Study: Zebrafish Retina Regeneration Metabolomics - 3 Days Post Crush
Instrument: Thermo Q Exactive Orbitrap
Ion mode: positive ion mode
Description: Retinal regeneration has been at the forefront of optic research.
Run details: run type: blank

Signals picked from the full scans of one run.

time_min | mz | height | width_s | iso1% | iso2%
0.05 | 123.100 | 3.6e6 | 7 | - | -
0.06 | 130.159 | 4.3e6 | 6 | - | -
0.06 | 135.102 | 3.7e6 | 6 | - | -
0.20 | 122.097 | 4.5e7 | 3 | 8 | -
0.20 | 130.159 | 4.3e6 | 9 | - | -
0.20 | 137.107 | 2.0e5 | 19 | - | -
0.22 | 122.097 | 4.4e7 | 4 | 9 | -
0.25 | 122.097 | 4.4e7 | 5 | 9 | -
0.27 | 114.092 | 9.7e6 | 8 | - | -
0.31 | 122.097 | 4.4e7 | 5 | - | -
0.31 | 185.117 | 6.1e4 | 16 | - | -
0.34 | 114.092 | 9.7e6 | 8 | - | -
0.36 | 122.096 | 4.6e7 | 10 | 8 | -
0.36 | 130.159 | 4.4e6 | 7 | - | -
0.43 | 123.100 | 3.8e6 | 9 | - | -
0.45 | 114.092 | 9.5e6 | 5 | - | -
0.45 | 136.112 | 3.7e6 | 38 | - | -
0.46 | 130.159 | 4.3e6 | 8 | - | -
0.48 | 108.081 | 4.8e6 | 32 | - | -
0.48 | 137.107 | 2.1e5 | 15 | - | -
0.50 | 135.102 | 3.8e6 | 6 | - | -
0.53 | 122.097 | 4.6e7 | 8 | - | -
0.60 | 114.092 | 9.7e6 | 14 | - | -
0.62 | 122.097 | 4.4e7 | 4 | - | -
0.64 | 663.453 | 2.4e5 | 5 | 46 | -
0.64 | 536.165 | 2.0e5 | 6 | 27 | -
0.64 | 702.213 | 1.2e5 | 4 | - | -
0.64 | 610.183 | 1.2e5 | 5 | - | -
0.66 | 223.063 | 3.5e5 | 7 | - | -
0.66 | 371.101 | 3.3e5 | 4 | - | -
0.66 | 312.326 | 3.1e5 | 4 | - | -
0.66 | 628.194 | 9.2e4 | 4 | - | -
0.66 | 445.119 | 6.3e4 | 6 | - | -
0.67 | 284.294 | 7.1e5 | 6 | 16 | -
0.67 | 226.122 | 9.8e4 | 4 | - | -
0.67 | 270.279 | 8.9e4 | 9 | - | -
0.69 | 114.092 | 9.8e6 | 5 | - | -
0.69 | 191.164 | 1.5e5 | 6 | - | -
0.69 | 166.086 | 1.2e5 | 7 | - | -
0.73 | 122.097 | 4.6e7 | 9 | - | -
0.73 | 163.133 | 4.5e6 | 5 | 8 | -
0.73 | 185.115 | 2.7e5 | 5 | - | -
0.73 | 180.159 | 1.7e5 | 5 | - | -
0.73 | 101.096 | 1.1e5 | 6 | - | -
0.74 | 149.117 | 3.0e6 | 5 | 8 | -
0.74 | 131.107 | 4.2e5 | 6 | - | -
0.74 | 171.099 | 2.4e5 | 5 | - | -
0.74 | 166.144 | 1.3e5 | 5 | - | -
0.78 | 135.101 | 9.6e6 | 8 | - | -
0.78 | 152.128 | 3.7e5 | 16 | - | -
0.80 | 130.159 | 4.4e6 | 7 | - | -
0.81 | 226.180 | 1.4e5 | 6 | - | -
0.81 | 244.190 | 9.6e4 | 6 | - | -
0.87 | 122.096 | 4.6e7 | 6 | - | -
0.87 | 114.092 | 1.1e7 | 13 | - | -
0.87 | 157.083 | 8.0e5 | 10 | 6 | -
0.87 | 137.107 | 2.0e5 | 14 | - | -
0.90 | 185.117 | 6.5e4 | 68 | - | -
0.92 | 257.099 | 9.4e4 | 5 | - | -
0.95 | 114.092 | 1.0e7 | 4 | - | -
0.97 | 123.100 | 4.2e6 | 16 | - | -
0.97 | 170.117 | 1.4e5 | 5 | - | -
0.97 | 448.337 | 1.2e5 | 4 | - | -
0.99 | 130.159 | 5.4e6 | 13 | - | -
0.99 | 108.081 | 5.1e6 | 41 | - | -
0.99 | 136.112 | 4.2e6 | 6 | - | -
0.99 | 172.058 | 1.9e5 | 5 | - | -
0.99 | 122.101 | 7.1e4 | 26 | - | -
1.02 | 122.097 | 5.3e7 | 4 | 8 | -
1.02 | 108.081 | 5.1e6 | 7 | - | -
1.02 | 150.128 | 3.4e6 | 75 | - | -
1.04 | 137.107 | 2.0e5 | 10 | - | -
1.06 | 123.055 | 6.9e5 | 5 | - | -
1.07 | 122.110 | 6.2e4 | 17 | - | -
1.09 | 114.092 | 9.6e6 | 6 | - | -
1.09 | 195.123 | 3.1e6 | 6 | 8 | -
1.09 | 212.149 | 8.9e4 | 5 | - | -
1.11 | 135.102 | 4.1e6 | 12 | - | -
1.11 | 151.096 | 2.0e6 | 8 | 6 | -
1.11 | 168.123 | 2.2e5 | 7 | - | -
1.11 | 137.107 | 1.9e5 | 5 | - | -
1.11 | 177.112 | 7.7e4 | 23 | - | -
1.13 | 173.078 | 4.2e5 | 8 | - | -
1.14 | 122.060 | 6.1e4 | 48 | - | -
1.16 | 239.149 | 1.7e6 | 6 | 11 | -
1.16 | 256.175 | 4.0e5 | 6 | - | -
1.18 | 122.096 | 4.9e7 | 31 | - | -
1.18 | 114.092 | 1.0e7 | 6 | - | -
1.21 | 300.201 | 7.0e5 | 7 | 13 | -
1.21 | 122.099 | 3.1e5 | 17 | - | -
1.23 | 283.175 | 4.6e5 | 7 | 16 | -
1.28 | 114.092 | 1.0e7 | 8 | - | -
1.30 | 344.227 | 1.9e5 | 9 | - | -
1.32 | 123.100 | 4.0e6 | 24 | - | -
1.32 | 163.133 | 6.6e5 | 36 | - | -
1.35 | 114.092 | 9.7e6 | 6 | - | -
1.37 | 136.112 | 3.8e6 | 19 | - | -
1.39 | 130.159 | 4.6e6 | 12 | - | -
1.39 | 135.101 | 3.9e6 | 18 | - | -
1.39 | 137.107 | 1.8e5 | 12 | - | -
